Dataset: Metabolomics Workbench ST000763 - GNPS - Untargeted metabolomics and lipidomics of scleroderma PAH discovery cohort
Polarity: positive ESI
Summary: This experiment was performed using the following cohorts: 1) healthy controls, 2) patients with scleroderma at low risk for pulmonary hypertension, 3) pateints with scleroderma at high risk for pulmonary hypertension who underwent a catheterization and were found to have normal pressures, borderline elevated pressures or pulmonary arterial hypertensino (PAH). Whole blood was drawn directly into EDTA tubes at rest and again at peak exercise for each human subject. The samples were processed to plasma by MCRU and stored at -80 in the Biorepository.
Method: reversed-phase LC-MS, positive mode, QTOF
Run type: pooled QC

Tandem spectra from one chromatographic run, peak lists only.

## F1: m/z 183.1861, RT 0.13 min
183.1851(1000)
141.0980(42)
141.0653(56)
101.1083(75)
84.0833(11)

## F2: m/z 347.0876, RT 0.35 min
347.0847(1000)
329.0706(43)
315.1398(23)
315.0646(23)
297.0471(65)
287.0694(72)
269.0785(28)
264.9393(21)
264.9231(51)
251.0587(547)
246.9464(20)
242.0581(20)
223.0700(29)
222.0796(19)
222.0550(391)
204.9762(24)
195.0652(21)
194.0632(124)
166.9487(28)
166.0645(47)
114.8920(72)
112.8951(90)

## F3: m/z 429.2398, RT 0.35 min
429.2365(1000)
393.0789(208)
392.9688(104)
368.9923(87)
347.0520(280)
346.9899(154)
330.9653(218)
330.9529(254)
287.0001(127)
286.9767(165)
268.9929(172)
264.9749(98)
264.9230(393)
207.1116(86)
207.0917(321)
207.0170(130)
206.9755(86)
204.9818(269)
166.9496(888)
136.9406(105)
100.9181(189)
98.9200(142)

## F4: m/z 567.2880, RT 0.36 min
567.2909(495)
485.0725(801)
485.0556(1000)
484.9063(337)
469.0933(415)
467.2191(331)
466.9651(331)
426.9250(633)
403.1260(538)
403.0557(675)
402.9730(308)
387.0962(565)
387.0783(527)
387.0484(339)
302.9461(700)
284.9738(420)
262.9221(714)
260.9218(557)
220.9496(341)
138.9411(564)
136.9386(435)
112.8891(488)

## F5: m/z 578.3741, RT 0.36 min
578.3760(1000)
576.3785(32)
561.3481(123)
496.9028(80)
496.1996(40)
480.9291(270)
480.1421(44)
414.9032(37)
414.1417(18)
398.9119(67)
382.9462(26)
341.0999(25)
316.9217(191)
300.9595(39)
300.9436(162)
254.8548(29)
234.9190(52)
218.9437(125)
166.9474(17)
136.9398(89)
114.8977(24)
112.8936(29)

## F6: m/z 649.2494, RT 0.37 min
649.2580(1000)
631.2589(75)
567.0642(77)
551.0925(58)
550.7828(58)
485.0491(315)
472.8455(43)
469.0883(145)
464.9634(53)
419.0293(135)
403.0671(70)
387.0870(88)
307.0089(128)
301.1300(43)
300.9490(116)
299.1354(215)
299.0531(43)
294.8801(89)
283.1135(58)
218.9449(55)
202.9705(49)
136.9406(62)

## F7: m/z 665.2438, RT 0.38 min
663.1525(325)
647.2495(536)
627.2149(896)
621.1479(499)
605.2197(333)
605.1309(363)
605.0803(311)
587.2167(383)
567.0692(484)
567.0485(451)
529.2092(509)
501.0288(1000)
485.0655(974)
485.0455(394)
469.0966(639)
435.0000(439)
419.0120(339)
403.0485(359)
387.0988(373)
315.0984(486)
307.0153(467)
166.9505(354)

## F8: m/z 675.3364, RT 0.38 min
658.1208(214)
657.1642(747)
615.1906(138)
615.1696(138)
577.2106(1000)
557.1642(589)
515.0483(252)
511.2675(345)
510.9341(439)
495.1866(587)
464.9512(239)
389.0271(164)
347.0467(103)
330.9594(101)
317.9246(148)
307.0110(243)
302.9404(145)
292.8814(143)
291.0432(95)
218.9473(82)
136.9436(403)
112.8961(177)

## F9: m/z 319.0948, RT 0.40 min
319.0936(1000)
274.9099(44)
236.9158(207)
234.9128(29)
220.9418(340)
220.9002(27)
219.9414(16)
218.9439(183)
160.8992(13)
138.9378(750)
136.9402(394)
122.9230(13)
120.9699(9)
94.9306(34)

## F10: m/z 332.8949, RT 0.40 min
332.8964(291)
234.9156(878)
136.9393(1000)

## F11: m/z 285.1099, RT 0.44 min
285.1117(1000)
267.1165(10)
243.1133(201)
228.0902(36)
226.0935(18)
226.0771(13)
206.0747(45)
205.0793(9)
205.0672(9)
202.9700(448)
200.0924(40)
198.0936(25)
187.1180(8)
184.0675(12)
170.0979(12)
144.0795(11)
137.0899(10)
137.0784(24)
136.9391(31)
136.0735(14)
120.9660(209)
104.9913(23)

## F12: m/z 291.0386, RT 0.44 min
291.0391(1000)
96.9239(10)
94.9326(38)

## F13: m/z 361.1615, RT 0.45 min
361.1623(1000)
316.9584(214)
279.0396(103)
278.9550(370)
136.9865(60)
136.9738(91)
120.9615(8)

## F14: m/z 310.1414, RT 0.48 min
310.1435(1000)
293.1812(20)
293.1660(26)
293.1479(13)
293.1251(112)
293.1079(76)
250.1866(97)
226.0748(35)
156.0916(19)
148.1164(37)
136.9418(36)
133.0676(27)
113.0986(57)
112.8973(16)

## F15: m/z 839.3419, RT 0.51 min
839.3389(137)
453.1673(1000)
425.1357(354)

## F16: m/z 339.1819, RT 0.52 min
339.1839(313)
257.1503(545)
256.9794(908)
158.9951(1000)
147.0644(412)
135.0834(922)
129.0540(386)
98.9770(113)

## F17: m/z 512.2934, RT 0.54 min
512.3002(1000)
459.3034(68)
454.1701(340)
454.1425(23)
415.2087(65)
119.0875(29)
98.0975(111)
97.0778(105)
81.0750(19)

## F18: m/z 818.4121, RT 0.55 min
818.4094(211)
432.2386(465)
415.2118(1000)
404.2066(139)
397.2036(16)
387.1800(256)
295.1175(17)
281.1389(54)
267.1228(24)
135.0804(27)
119.0853(118)
105.0697(15)

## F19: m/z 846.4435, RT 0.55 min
846.4419(182)
432.2378(463)
415.2108(1000)
397.2014(32)
295.1173(30)
281.1387(106)
135.0802(51)
119.0852(136)

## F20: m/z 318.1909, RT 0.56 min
318.1953(192)
301.1655(317)
300.2177(16)
257.9718(10)
257.1167(15)
245.0033(34)
241.0965(20)
132.1016(18)
121.0507(14)
113.0606(1000)
57.0331(11)
55.0213(166)

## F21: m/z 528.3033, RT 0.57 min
493.3759(255)
468.1418(245)
468.1234(323)
454.1792(49)
415.2153(1000)
394.0843(342)
327.2166(83)
304.0412(281)
281.1439(154)
260.0240(111)
260.0110(74)
206.0103(66)
190.0215(158)
181.9749(93)
135.0722(53)
119.0870(453)
114.0943(49)
113.9541(98)
100.1100(92)

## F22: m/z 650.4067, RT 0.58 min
650.4106(1000)
454.1784(17)
454.1647(36)
453.1661(12)
437.2072(23)
437.1956(21)
432.2460(48)
415.2098(259)
387.1762(48)
300.1469(11)
281.1368(16)
236.1888(33)
236.1738(20)
236.1388(34)
235.1866(11)
235.1733(12)
219.1740(859)
203.1411(36)
135.0830(20)
119.0843(62)

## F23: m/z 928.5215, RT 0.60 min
868.3680(49)
514.3174(1000)
514.1824(212)
513.1797(164)
454.1630(15)
453.1640(12)
415.2132(51)
100.1134(12)

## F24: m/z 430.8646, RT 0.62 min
415.2179(1000)
414.1938(188)
395.1859(92)
297.1337(869)
279.1188(231)
151.0728(28)
133.0688(346)
133.0555(53)

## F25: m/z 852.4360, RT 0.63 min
438.1986(980)
437.1942(1000)

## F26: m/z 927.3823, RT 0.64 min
927.3846(463)
867.3634(141)
513.1810(1000)
453.1606(107)

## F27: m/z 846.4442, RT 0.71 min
846.4428(133)
432.2384(372)
415.2112(1000)
397.2026(24)
295.1180(25)
281.1389(88)
135.0804(39)
119.0858(116)

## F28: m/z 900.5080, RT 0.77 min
900.4973(178)
840.3569(118)
514.3168(907)
513.1963(14)
486.3015(1000)
486.1970(101)
486.1662(40)
485.3184(28)
485.1881(137)
454.1724(83)
453.1676(76)
438.1847(13)
437.1899(18)
415.2126(104)
387.1940(34)
119.0854(11)
100.1128(42)

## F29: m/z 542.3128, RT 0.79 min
542.3083(1000)
525.2543(49)
525.1804(899)
469.1205(500)
469.0998(107)
443.2528(75)
443.2053(119)
413.0530(335)
327.2122(70)
327.1930(58)
184.0729(124)
147.1146(107)
143.1564(25)
135.0828(25)
133.0888(65)
119.0874(108)
111.0455(30)
100.1135(260)
83.0881(23)
55.0566(11)

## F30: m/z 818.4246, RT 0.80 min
818.4303(292)
801.4320(13)
801.4036(13)
437.2146(14)
432.2413(129)
420.1783(14)
417.2151(16)
416.2143(43)
415.2116(390)
404.2186(293)
402.2231(34)
387.1931(1000)
385.2007(30)
331.1311(116)
295.1258(14)
281.1382(28)
252.1387(27)
251.1291(19)
135.0805(11)
119.0861(55)

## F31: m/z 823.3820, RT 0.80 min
823.3809(489)
455.1693(46)
454.1584(11)
453.1694(16)
439.2051(15)
438.1929(24)
437.1944(1000)
409.1749(245)
408.1892(15)
407.1887(18)

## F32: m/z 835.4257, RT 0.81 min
835.4166(537)
437.1934(233)
421.2199(1000)
420.2183(20)
420.1913(18)
287.1462(29)

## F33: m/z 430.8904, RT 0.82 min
430.8864(1000)
415.2103(200)
414.2046(279)
413.1877(231)
395.3196(78)
320.9125(447)
279.1139(65)
251.1293(124)
210.9503(114)
208.9649(85)
208.9476(142)
134.0663(68)
133.0641(444)
98.9833(334)

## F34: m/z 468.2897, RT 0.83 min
468.2840(1000)
451.1606(280)
433.1568(58)
395.1096(89)
387.1864(27)
377.0844(36)
331.1349(39)
184.0750(42)
175.0158(8)
100.1132(198)
83.0878(14)

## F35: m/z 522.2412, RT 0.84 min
522.2369(228)
505.2150(115)
460.1908(18)
449.1489(1000)
437.1924(89)
393.0845(437)
337.0251(156)
260.9940(50)

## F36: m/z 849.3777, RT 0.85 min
849.3825(360)
789.3911(12)
641.7859(11)
454.1823(18)
453.1729(51)
437.1939(733)
435.3019(16)
435.2387(12)
435.1721(1000)
434.2653(15)
434.2414(23)
433.2432(30)
432.2440(31)
421.2167(15)
418.2242(54)
417.2134(108)
416.2164(105)
415.2038(61)
398.2125(17)
283.1543(13)
119.0859(22)

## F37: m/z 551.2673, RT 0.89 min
551.2680(1000)
534.3910(61)
534.1406(20)
513.1754(50)
495.2128(59)
495.1926(20)
491.1539(29)
491.1265(120)
453.1682(100)
450.1548(81)
449.1572(37)
417.0636(36)
331.1268(16)
282.9846(25)
272.2642(12)
136.9380(5)
59.0632(77)

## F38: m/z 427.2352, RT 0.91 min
427.2371(1000)
410.3108(85)
187.0498(86)
119.0847(114)
101.1154(84)
100.1177(167)
59.0711(48)
59.0637(198)

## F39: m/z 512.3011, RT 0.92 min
512.3061(1000)
468.3635(221)
452.1710(87)
413.1963(222)
397.1018(54)
333.1377(75)
327.2102(74)
283.1947(92)
116.1130(73)
100.1149(303)
83.0894(25)

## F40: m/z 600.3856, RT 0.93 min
600.3881(1000)
583.4400(8)
542.3132(16)
540.2600(24)
540.1477(47)
538.1436(36)
501.2911(110)
453.1342(15)
415.2559(11)
415.2102(277)
371.2306(19)
297.1368(15)
295.1222(13)
281.1379(30)
261.1143(11)
230.2506(11)
186.2233(36)
143.1550(13)
135.0823(21)
133.0827(16)
119.0865(107)
100.1120(92)

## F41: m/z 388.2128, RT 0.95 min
388.2176(1000)
371.2305(209)
371.1971(429)
328.0797(73)
315.1357(389)
259.0743(65)
229.0694(25)
201.1257(35)
185.1301(166)
175.0266(32)
175.0135(115)
174.1365(11)
174.1058(54)
163.0858(10)
163.0762(83)
157.0982(81)
144.0893(10)
133.0688(80)
129.0651(9)
129.0539(9)
119.0876(40)

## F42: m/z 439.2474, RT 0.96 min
439.2514(900)
305.1369(102)
263.1178(95)
261.1121(566)
257.0009(23)
214.9475(43)
133.0695(126)
133.0613(109)
129.0539(50)
119.0851(1000)
111.0392(61)
109.0301(30)
101.1113(44)

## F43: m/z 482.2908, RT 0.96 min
482.2871(1000)
465.3692(529)
447.3484(700)
429.3405(352)
426.1186(354)
422.2263(302)
422.1886(101)
422.1698(50)
329.2555(133)
259.2345(39)
119.0872(161)
109.1016(26)
100.1119(468)

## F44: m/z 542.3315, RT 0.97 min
542.3260(1000)
525.1816(145)
524.8898(32)
524.3192(49)
469.1208(122)
443.2489(5)
425.2376(12)
413.0625(20)
413.0374(7)
210.9526(5)
184.0733(169)
177.1294(8)
125.0000(8)
119.0865(8)
104.1072(22)
100.1135(26)
86.0977(6)

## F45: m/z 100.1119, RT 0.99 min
100.1139(657)
83.0874(759)
55.0574(1000)
54.8924(10)
53.0417(43)

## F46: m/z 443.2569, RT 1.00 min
443.2545(1000)
398.2008(96)
344.2694(22)
338.9959(45)
264.1339(154)
263.1274(277)
135.0770(56)
119.0780(40)
101.1136(24)
100.1105(83)
59.0738(9)
59.0662(28)
59.0595(37)

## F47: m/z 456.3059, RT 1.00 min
396.1769(308)
263.1317(941)
261.1174(1000)
156.1369(580)
119.0874(338)
88.1168(327)
88.1127(73)
88.0785(508)
60.0661(231)
59.0643(701)

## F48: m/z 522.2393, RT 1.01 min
522.2390(354)
505.2464(59)
505.2216(365)
449.1493(1000)
437.1985(82)
393.0868(231)
129.0565(60)
105.0705(40)

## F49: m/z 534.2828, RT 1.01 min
534.2812(1000)
517.2599(139)
517.2294(325)
449.1486(633)
435.1837(85)
433.2015(64)
433.1869(85)
393.0899(485)
393.0620(81)
268.1805(250)
268.1692(67)
267.1675(700)
260.9874(99)
212.1132(305)
211.1212(30)
211.1064(133)
155.0473(365)
100.1125(153)
98.9849(500)

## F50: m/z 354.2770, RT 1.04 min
354.2776(439)
267.1726(115)
211.1085(46)
155.0471(38)
98.9855(100)
88.1132(1000)
88.0770(168)

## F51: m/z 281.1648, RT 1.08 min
281.1643(482)
221.0915(92)
207.0866(267)
202.0535(66)
197.1250(130)
158.9999(117)
151.0279(877)
150.0280(1000)
149.0254(610)
135.0817(54)
133.0594(27)
123.1210(52)
123.1140(34)
123.0349(52)
122.0338(68)
98.9758(46)
85.0374(14)
84.0821(43)
69.0358(51)
66.0468(50)
58.0764(24)

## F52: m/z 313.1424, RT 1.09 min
313.1463(603)
271.9460(83)
268.1775(1000)
239.0722(59)
215.1477(111)
212.1173(37)
211.1068(440)
205.0834(307)
149.0240(860)
121.0291(167)
98.9836(287)
91.0639(139)
91.0522(314)

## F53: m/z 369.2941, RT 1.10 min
369.2948(752)
313.1155(92)
301.1393(91)
269.1752(128)
268.1769(171)
219.1347(39)
215.1488(77)
201.1332(74)
159.1103(33)
140.9130(62)
133.0648(116)
119.0882(327)
103.1316(456)
102.1280(1000)
101.1138(105)
100.1164(26)
98.9870(78)

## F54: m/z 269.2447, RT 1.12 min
252.2299(37)
213.1164(264)
212.1116(198)
210.1715(17)
173.1387(30)
157.0513(162)
156.0508(127)
155.0495(43)
109.0994(30)
100.9884(1000)
99.9869(23)
98.9844(939)
82.9798(57)
80.9747(89)
57.0699(22)

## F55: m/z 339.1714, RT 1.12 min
339.1693(1000)
293.1842(215)
283.1088(753)
279.0742(279)
278.9469(279)
256.9571(368)
256.1328(201)
227.0541(189)
219.0193(309)
218.9222(124)
158.9914(395)
147.0815(51)
129.0764(142)
98.9726(270)

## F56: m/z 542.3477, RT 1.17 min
525.1810(535)
483.2499(1000)
425.2341(82)
371.2263(76)
359.2562(49)
337.2747(207)
337.0240(31)
309.1700(175)
291.1583(103)
249.1127(523)
233.1174(51)
231.1010(267)
187.1100(40)
184.0714(32)
177.1269(47)
159.1169(31)
146.9811(151)
141.0903(26)
133.0654(234)
104.1081(56)
100.1123(553)
83.0863(49)

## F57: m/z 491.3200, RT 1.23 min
491.3259(1000)
473.3744(8)
447.3366(8)
433.1175(6)
431.1859(14)
431.1611(11)
430.9941(11)
387.2612(40)
319.0535(10)
264.2596(6)
184.0744(149)
166.0668(21)
124.9971(10)
104.1047(13)
100.1177(5)
86.0969(35)
59.0614(7)

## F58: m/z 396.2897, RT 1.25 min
396.2890(1000)
379.3065(91)
133.0865(27)
100.1132(932)
83.0875(186)
55.0566(17)

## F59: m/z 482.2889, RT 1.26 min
465.3642(63)
464.3124(556)
299.2635(67)
258.0987(62)
249.1166(61)
184.0766(1000)
166.0637(75)
163.0078(37)
133.0809(67)
133.0635(39)
124.9967(71)
104.1071(295)
100.1139(228)
86.0989(54)
83.0885(27)
55.0582(43)

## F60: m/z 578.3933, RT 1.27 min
578.3950(124)
561.2811(32)
520.3406(1000)
502.3252(63)
479.1928(15)
451.1636(32)
184.0720(126)
104.1080(17)
